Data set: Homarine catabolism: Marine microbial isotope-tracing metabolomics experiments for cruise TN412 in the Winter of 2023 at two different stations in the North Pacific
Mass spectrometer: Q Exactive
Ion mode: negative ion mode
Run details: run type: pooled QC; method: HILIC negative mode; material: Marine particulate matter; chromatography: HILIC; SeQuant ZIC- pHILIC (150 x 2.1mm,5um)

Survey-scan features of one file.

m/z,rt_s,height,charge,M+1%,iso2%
110.071,68,4.9e4,-,-,-
170.047,68,5.0e4,-,-,-
146.965,69,7.5e4,-,-,-
214.082,70,1.5e5,-,-,-
61.017,70,1.2e5,-,-,-
108.019,72,3.5e5,-,-,-
149.046,72,3.2e5,-,-,-
94.040,72,1.7e5,-,-,-
160.062,72,1.7e5,-,-,-
135.030,72,1.6e5,-,-,-
148.062,72,1.6e5,-,-,-
84.019,72,1.5e5,-,-,-
113.035,72,1.5e5,-,-,-
166.062,72,1.3e5,-,-,-
137.046,72,1.2e5,-,-,-
188.057,72,1.2e5,-,-,-
179.057,72,1.2e5,-,-,-
200.057,72,1.0e5,-,-,-
149.082,72,9.0e4,-,-,-
119.035,72,8.8e4,-,-,-
229.084,72,8.8e4,-,-,-
176.082,72,8.8e4,-,-,-
112.039,72,7.9e4,-,-,-
193.073,72,7.7e4,-,-,-
110.024,72,6.7e4,-,-,-
83.043,72,6.5e4,-,-,-
114.935,72,6.3e4,-,-,-
71.013,72,6.3e4,-,-,-
108.045,72,6.3e4,-,-,-
241.085,72,6.1e4,-,-,-
205.073,72,6.1e4,-,-,-
96.044,72,5.0e4,-,-,-
119.043,72,4.5e4,-,-,-
124.971,72,4.3e4,-,-,-
165.040,73,5.1e4,-,-,-
844.724,74,4.2e4,-,-,-
272.019,75,7.8e4,-,-,-
61.037,75,4.7e4,-,-,-
107.037,77,7.2e4,-,-,-
114.935,78,4.7e4,-,-,-
123.019,79,4.5e4,-,-,-
351.045,80,2.1e5,-,-,-
365.061,80,8.5e4,-,-,-
473.283,80,5.1e4,-,-,-
94.004,80,4.5e4,-,-,-
118.941,80,4.4e4,-,-,-
110.024,80,4.3e4,-,-,-
301.048,83,1.7e5,-,-,-
211.912,83,5.7e4,-,-,-
89.023,83,4.2e4,-,-,-
61.017,84,2.8e5,-,-,-
315.064,84,9.3e4,-,-,-
287.033,85,1.1e5,-,-,-
249.186,85,9.3e4,-,-,-
227.202,85,6.7e4,-,-,-
387.170,85,6.3e4,-,-,-
256.236,86,1.2e5,-,-,-
273.186,86,7.0e4,-,-,-
61.002,87,1.9e5,-,-,-
236.096,87,6.4e4,-,-,-
148.112,87,5.2e4,-,-,-
99.044,87,4.3e4,-,-,-
267.197,88,2.0e5,-,-,-
117.091,88,1.1e5,-,-,-
200.173,88,5.3e4,-,-,-
239.129,88,4.7e4,-,-,-
293.176,89,4.1e5,1,16,-
237.036,89,1.9e5,-,-,-
225.186,89,1.0e5,-,-,-
323.223,89,6.7e4,-,-,-
221.154,89,6.6e4,-,-,-
359.223,89,5.8e4,-,-,-
329.176,89,5.3e4,-,-,-
205.123,89,5.1e4,-,-,-
291.197,90,1.4e5,-,-,-
335.223,90,5.9e4,-,-,-
223.170,90,5.8e4,-,-,-
199.170,91,4.1e5,-,-,-
214.081,91,2.1e5,-,-,-
289.181,91,1.6e5,-,-,-
309.171,91,1.3e5,-,-,-
317.212,91,9.8e4,-,-,-
114.935,91,5.0e4,-,-,-
236.105,91,5.0e4,-,-,-
184.007,91,4.6e4,-,-,-
331.192,91,1.8e5,1,33,-
269.213,91,1.5e5,-,-,-
265.181,91,1.2e5,-,-,-
261.150,91,1.2e5,-,-,-
211.912,91,6.6e4,-,-,-
313.181,91,6.3e4,-,-,-
401.088,91,5.1e4,-,-,-
283.637,91,4.5e4,-,-,-
170.996,91,4.2e4,-,-,-
334.211,92,1.1e5,-,-,-
212.236,92,5.6e4,-,-,-
212.018,92,5.3e4,-,-,-
203.013,92,4.8e4,-,-,-
212.875,92,4.2e4,-,-,-
305.176,93,6.4e4,-,-,-
375.218,93,4.2e4,-,-,-
162.982,94,2.8e5,-,-,-
118.991,94,2.0e5,-,-,-
185.154,94,9.1e4,-,-,-
348.388,94,7.5e4,-,-,-
329.128,94,7.4e4,-,-,-
134.054,94,5.1e4,-,-,-
187.133,94,5.0e4,-,-,-
172.051,94,5.0e4,-,-,-
333.207,95,3.9e5,-,-,-
61.017,95,2.6e5,-,-,-
337.239,95,8.5e4,-,-,-
283.192,95,5.8e4,-,-,-
281.176,95,5.6e4,-,-,-
263.166,96,2.3e5,-,-,-
349.202,96,1.5e5,1,35,-
277.145,96,7.4e4,-,-,-
285.207,96,5.9e4,-,-,-
345.171,96,5.6e4,-,-,-
122.071,97,9.1e4,-,-,-
307.192,97,8.2e4,-,-,-
115.029,97,6.5e4,-,-,-
61.004,97,6.0e4,-,-,-
353.234,97,5.7e4,-,-,-
146.046,97,5.6e4,-,-,-
122.054,97,4.4e4,-,-,-
93.028,97,4.3e4,-,-,-
347.187,98,1.2e5,-,-,-
309.208,98,8.9e4,-,-,-
225.113,98,7.5e4,-,-,-
173.005,98,7.2e4,-,-,-
138.030,98,7.1e4,-,-,-
165.041,98,5.4e4,-,-,-
212.132,98,5.1e4,-,-,-
200.057,98,4.7e4,-,-,-
146.024,98,4.6e4,-,-,-
173.118,99,1.1e5,-,-,-
85.040,99,6.8e4,-,-,-
141.066,99,4.5e4,-,-,-
176.094,99,4.2e4,-,-,-
165.091,100,1.7e5,-,-,-
61.036,100,7.5e4,-,-,-
377.983,100,6.1e4,-,-,-
73.016,100,5.1e4,-,-,-
160.070,100,4.7e4,-,-,-
95.024,101,3.6e5,-,-,-
93.008,101,1.9e5,-,-,-
279.160,101,1.2e5,-,-,-
363.182,101,8.2e4,-,-,-
365.197,101,7.6e4,-,-,-
83.043,101,5.8e4,-,-,-
187.098,101,5.5e4,-,-,-
148.070,101,4.9e4,-,-,-
99.055,101,4.9e4,-,-,-
184.007,101,4.6e4,-,-,-
189.089,101,4.6e4,-,-,-
115.039,101,4.4e4,-,-,-
73.028,102,2.0e5,-,-,-
114.019,102,1.3e5,-,-,-
194.043,102,1.2e5,-,-,-
89.042,102,1.1e5,-,-,-
211.134,102,6.8e4,-,-,-
76.003,102,5.7e4,-,-,-
119.060,103,1.7e5,-,-,-
125.035,103,1.4e5,-,-,-
199.134,103,6.9e4,-,-,-
279.124,103,6.3e4,-,-,-
453.850,103,5.4e4,-,-,-
110.024,103,5.0e4,-,-,-
155.107,103,4.9e4,-,-,-
114.935,103,4.8e4,-,-,-
96.044,103,4.7e4,-,-,-
107.060,103,4.4e4,-,-,-
217.084,103,4.3e4,-,-,-
177.091,104,2.3e5,-,-,-
104.024,104,1.2e5,-,-,-
351.218,104,1.1e5,-,-,-
199.097,104,7.5e4,-,-,-
164.057,104,5.4e4,-,-,-
325.203,104,4.3e4,-,-,-
139.062,104,6.3e4,-,-,-
271.086,104,6.2e4,-,-,-
401.871,104,5.7e4,-,-,-
137.054,104,5.0e4,-,-,-
112.051,104,4.3e4,-,-,-
218.105,105,5.9e4,-,-,-
173.022,106,5.7e4,-,-,-
205.073,106,4.3e4,-,-,-
151.039,107,5.8e4,-,-,-
172.070,107,5.7e4,-,-,-
158.035,107,5.4e4,-,-,-
319.140,108,2.7e5,1,17,-
179.034,108,9.8e4,-,-,-
123.030,108,5.7e4,-,-,-
229.084,108,5.2e4,-,-,-
216.965,109,8.2e4,-,-,-
201.089,109,6.5e4,-,-,-
183.102,109,6.2e4,-,-,-
160.084,109,5.7e4,-,-,-
401.370,109,4.5e4,-,-,-
149.054,109,4.2e4,-,-,-
61.017,110,2.4e5,-,-,-
163.076,110,5.6e4,-,-,-
111.044,110,4.6e4,-,-,-
141.091,110,4.5e4,-,-,-
129.055,110,4.3e4,-,-,-
214.968,111,1.4e5,-,-,-
295.907,111,5.7e4,-,-,-
71.013,111,5.6e4,-,-,-
277.156,111,5.0e4,-,-,-
215.009,112,5.0e4,-,-,-
93.033,113,2.9e5,-,-,-
144.974,113,2.6e5,-,-,-
197.082,113,9.8e4,-,-,-
199.170,113,4.8e4,-,-,-
165.019,114,5.9e4,-,-,-
239.140,114,5.7e4,-,-,-
139.076,115,5.8e4,-,-,-
135.044,115,4.7e4,-,-,-
96.976,116,4.8e4,-,-,-
242.105,116,4.6e4,-,-,-
129.091,117,3.0e5,-,-,-
184.062,117,1.3e5,-,-,-
243.171,117,9.4e4,-,-,-
215.093,117,4.4e4,-,-,-
162.078,118,2.0e5,-,-,-
190.943,118,4.9e4,-,-,-
201.149,118,4.7e4,-,-,-
61.010,118,4.7e4,-,-,-
214.081,119,1.3e5,-,-,-
204.089,119,8.5e4,-,-,-
112.984,119,6.0e4,-,-,-
93.017,119,4.4e4,-,-,-
242.176,120,2.0e5,-,-,-
181.086,120,6.2e4,-,-,-
173.118,120,4.6e4,-,-,-
526.828,120,4.3e4,-,-,-
73.028,121,1.8e5,-,-,-
171.102,121,1.7e5,-,-,-
145.086,121,8.5e4,-,-,-
213.963,121,8.2e4,-,-,-
146.965,121,5.6e4,-,-,-
158.054,122,4.3e4,-,-,-
206.046,123,9.1e4,-,-,-
211.073,123,7.4e4,-,-,-
139.062,123,5.2e4,-,-,-
178.073,123,5.0e4,-,-,-
224.094,123,4.9e4,-,-,-
227.092,124,1.1e5,-,-,-
116.024,125,2.0e5,-,-,-
223.073,125,5.0e4,-,-,-
84.019,126,1.5e5,-,-,-
107.037,126,1.4e5,-,-,-
117.020,126,1.1e5,-,-,-
125.071,126,8.5e4,-,-,-
143.035,126,7.6e4,-,-,-
192.089,126,6.0e4,-,-,-
211.912,126,5.7e4,-,-,-
137.054,126,5.2e4,-,-,-
131.060,126,5.2e4,-,-,-
177.041,126,4.8e4,-,-,-
224.985,127,1.5e5,-,-,-
300.182,127,1.3e5,-,-,-
146.024,127,5.7e4,-,-,-
473.283,127,4.5e4,-,-,-
193.108,128,9.6e4,-,-,-
105.055,128,8.7e4,-,-,-
401.871,128,4.8e4,-,-,-
156.996,128,4.5e4,-,-,-
199.007,128,1.3e5,-,-,-
166.062,128,1.0e5,-,-,-
154.087,128,7.9e4,-,-,-
134.054,128,5.7e4,-,-,-
189.089,128,5.5e4,-,-,-
99.055,128,4.3e4,-,-,-
125.060,129,4.6e4,-,-,-
84.044,130,1.2e5,-,-,-
138.019,130,1.2e5,-,-,-
179.038,130,9.9e4,-,-,-
84.027,130,8.9e4,-,-,-
114.935,130,5.7e4,-,-,-
119.035,130,5.4e4,-,-,-
185.083,131,1.3e5,-,-,-
108.039,131,1.3e5,-,-,-
123.067,131,1.1e5,-,-,-
137.023,131,8.9e4,-,-,-
131.043,131,8.1e4,-,-,-
229.156,131,7.6e4,-,-,-
201.089,131,6.1e4,-,-,-
293.176,131,5.7e4,-,-,-
180.033,131,5.4e4,-,-,-
164.065,131,5.1e4,-,-,-
215.093,131,4.7e4,-,-,-
149.060,132,3.7e5,-,-,-
283.119,132,1.2e5,-,-,-
142.040,132,9.6e4,-,-,-
129.055,132,8.8e4,-,-,-
367.213,132,8.5e4,-,-,-
146.054,132,7.4e4,-,-,-
375.130,132,4.8e4,-,-,-
257.116,132,4.2e4,-,-,-
76.987,133,2.2e5,-,-,-
116.024,133,2.1e5,-,-,-
144.975,133,2.0e5,-,-,-
198.078,133,2.0e5,-,-,-
89.013,133,1.8e5,-,-,-
161.083,133,1.8e5,-,-,-
93.000,133,1.4e5,-,-,-
93.018,133,1.4e5,-,-,-
213.089,133,1.3e5,-,-,-
135.030,133,1.1e5,-,-,-
134.059,133,7.2e4,-,-,-
108.044,133,6.0e4,-,-,-
241.085,133,5.1e4,-,-,-
229.084,133,4.6e4,-,-,-
110.071,133,4.4e4,-,-,-
154.061,133,4.2e4,-,-,-
92.021,134,2.5e5,-,-,-
119.060,134,2.4e5,-,-,-
187.062,134,1.5e5,-,-,-
61.998,134,1.3e5,-,-,-
169.051,134,8.9e4,-,-,-
61.027,134,8.1e4,-,-,-
199.073,134,7.7e4,-,-,-
255.100,134,6.7e4,-,-,-
151.050,134,5.8e4,-,-,-
132.019,134,5.5e4,-,-,-
93.028,134,5.4e4,-,-,-
93.018,135,1.7e5,-,-,-
305.125,135,1.1e5,-,-,-
225.161,135,6.1e4,-,-,-
114.935,135,4.3e4,-,-,-
213.044,136,1.2e5,-,-,-
230.105,136,6.4e4,-,-,-
199.098,136,6.1e4,-,-,-
241.072,136,5.2e4,-,-,-
131.070,137,3.3e5,-,-,-
183.102,137,1.8e5,-,-,-
98.955,137,1.6e5,-,-,-
157.086,137,1.3e5,-,-,-
135.970,137,5.5e4,-,-,-
159.102,137,5.2e4,-,-,-
195.067,137,4.4e4,-,-,-
287.129,137,4.2e4,-,-,-
237.124,138,4.1e5,1,14,-
155.071,138,2.3e5,-,-,-
245.103,138,1.5e5,-,-,-
431.244,138,1.1e5,-,-,-
199.105,138,9.8e4,-,-,-
143.070,138,7.9e4,-,-,-
199.061,138,7.9e4,-,-,-
169.086,138,7.5e4,-,-,-
379.116,138,6.3e4,-,-,-
115.039,138,5.7e4,-,-,-
139.006,138,4.5e4,-,-,-
172.051,138,4.3e4,-,-,-
111.044,138,4.2e4,-,-,-
215.118,138,1.1e5,-,-,-
208.110,138,8.5e4,-,-,-
151.039,138,8.4e4,-,-,-
112.051,138,5.7e4,-,-,-
89.023,138,4.6e4,-,-,-
134.046,138,4.2e4,-,-,-
101.060,139,2.7e5,-,-,-
233.103,140,6.6e4,-,-,-
377.983,142,5.2e4,-,-,-
187.081,142,4.4e4,-,-,-
191.057,143,6.0e4,-,-,-
229.084,145,5.6e4,-,-,-
209.045,146,1.0e5,-,-,-
579.811,146,5.0e4,-,-,-
265.130,147,8.2e4,-,-,-
97.003,147,5.3e4,-,-,-
119.043,147,5.1e4,-,-,-
252.100,147,4.9e4,-,-,-
250.036,147,4.6e4,-,-,-
101.035,147,4.2e4,-,-,-
76.987,148,3.2e5,-,-,-
69.008,148,2.2e5,-,-,-
121.040,148,2.1e5,-,-,-
133.059,148,1.1e5,-,-,-
139.050,148,7.5e4,-,-,-
73.016,148,6.8e4,-,-,-
83.043,148,6.0e4,-,-,-
200.057,148,5.9e4,-,-,-
149.054,148,5.5e4,-,-,-
164.057,148,5.1e4,-,-,-
108.044,148,5.1e4,-,-,-
172.070,148,4.7e4,-,-,-
224.094,148,4.4e4,-,-,-
114.019,149,1.3e5,-,-,-
110.043,149,9.4e4,-,-,-
237.089,149,6.1e4,-,-,-
151.070,149,4.7e4,-,-,-
158.046,149,1.1e5,-,-,-
166.062,149,8.8e4,-,-,-
178.062,149,6.0e4,-,-,-
119.048,149,5.3e4,-,-,-
72.992,149,5.1e4,-,-,-
172.051,149,4.6e4,-,-,-
